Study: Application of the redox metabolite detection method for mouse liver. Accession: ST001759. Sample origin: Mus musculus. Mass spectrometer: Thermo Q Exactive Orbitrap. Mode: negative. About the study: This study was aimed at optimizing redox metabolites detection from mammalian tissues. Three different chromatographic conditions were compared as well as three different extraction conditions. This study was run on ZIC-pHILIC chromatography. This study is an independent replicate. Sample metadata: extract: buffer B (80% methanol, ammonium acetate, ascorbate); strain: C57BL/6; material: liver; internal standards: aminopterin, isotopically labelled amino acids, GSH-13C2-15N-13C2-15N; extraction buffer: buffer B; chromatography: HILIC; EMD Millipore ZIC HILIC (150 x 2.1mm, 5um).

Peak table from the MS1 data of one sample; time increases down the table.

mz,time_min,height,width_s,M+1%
535.154,5.93,2.3e4,13,-
221.155,5.93,2.0e4,10,-
299.259,5.93,2.0e4,10,-
302.001,5.93,1.9e4,12,-
846.592,5.93,1.9e4,6,-
320.063,5.95,2.5e4,18,-
357.089,5.95,1.2e5,17,11
144.976,5.95,3.3e4,53,-
154.015,5.95,2.7e4,13,-
557.137,5.95,2.5e4,15,-
173.118,5.95,2.0e4,27,-
99.009,5.98,6.3e4,6,-
229.083,5.98,4.0e4,18,-
207.051,5.98,3.6e4,19,-
190.036,5.98,2.6e4,22,-
149.061,5.98,2.4e4,47,-
249.171,5.98,2.0e4,12,-
348.088,5.98,2.0e4,16,-
298.047,5.98,1.8e4,10,-
406.135,6.00,5.9e4,9,-
265.164,6.00,1.9e4,12,-
141.056,6.00,1.9e4,57,-
114.936,6.03,5.4e4,15,-
283.068,6.03,3.8e4,21,-
126.020,6.03,3.8e4,18,-
173.540,6.03,3.0e4,19,-
495.119,6.03,2.7e4,21,-
303.233,6.03,2.7e4,4,-
281.114,6.03,2.2e4,11,-
211.134,6.03,2.1e4,15,-
142.999,6.05,7.3e4,15,-
93.019,6.05,2.2e4,16,-
213.143,6.07,2.9e4,59,-
93.018,6.07,2.6e4,28,-
201.077,6.07,1.9e4,13,-
309.009,6.07,1.8e4,18,-
361.042,6.10,4.5e4,15,-
144.030,6.10,4.0e4,15,-
165.997,6.10,2.3e4,10,-
159.103,6.10,2.2e4,22,-
123.045,6.10,2.0e4,10,-
103.004,6.10,2.0e4,66,-
379.100,6.12,2.2e4,14,-
154.058,6.12,9.9e4,18,-
83.014,6.12,5.6e4,27,-
157.014,6.12,5.2e4,22,-
394.966,6.12,4.0e4,4,-
169.062,6.12,3.9e4,18,-
149.995,6.12,3.2e4,75,-
125.072,6.12,2.9e4,18,-
240.047,6.12,2.7e4,12,-
130.999,6.12,2.6e4,22,-
93.001,6.12,2.6e4,45,-
180.989,6.12,2.6e4,45,-
133.066,6.12,2.5e4,74,-
303.233,6.12,2.5e4,6,-
80.012,6.12,2.0e4,19,-
156.030,6.12,1.9e4,15,-
136.974,6.12,1.9e4,16,-
159.030,6.15,1.3e5,21,-
96.977,6.15,1.2e5,15,-
99.009,6.15,8.6e4,53,-
145.062,6.15,3.2e4,18,-
164.955,6.15,2.3e4,31,-
253.047,6.15,2.3e4,3,-
262.028,6.15,2.1e4,10,-
265.057,6.15,2.1e4,15,-
112.999,6.15,2.0e4,19,-
209.054,6.17,4.9e4,19,-
223.798,6.17,2.2e4,9,-
128.007,6.17,2.2e4,15,-
223.076,6.17,2.1e4,7,-
379.052,6.20,1.1e5,16,13
156.002,6.20,8.9e4,19,-
143.035,6.20,4.7e4,28,-
225.065,6.20,4.6e4,13,-
152.035,6.20,3.5e4,23,-
130.051,6.20,2.9e4,32,-
187.061,6.20,2.6e4,26,-
159.078,6.20,1.9e4,16,-
375.057,6.22,8.4e4,10,21
397.039,6.22,3.7e4,8,-
145.014,6.22,5.0e4,42,-
112.988,6.22,3.1e4,31,-
88.988,6.22,2.0e4,13,-
148.986,6.25,1.4e5,19,-
200.020,6.25,7.7e4,26,-
180.976,6.25,5.5e4,19,-
226.996,6.25,4.7e4,39,-
241.145,6.25,3.4e4,23,-
249.171,6.25,2.5e4,17,-
197.155,6.25,2.0e4,27,-
819.563,6.25,1.9e4,7,-
146.046,6.27,1.5e5,21,-
155.046,6.27,9.0e4,8,-
134.865,6.27,5.4e4,38,-
141.019,6.27,5.1e4,21,-
125.097,6.27,2.5e4,26,-
173.057,6.30,3.6e4,15,-
262.978,6.30,3.5e4,15,-
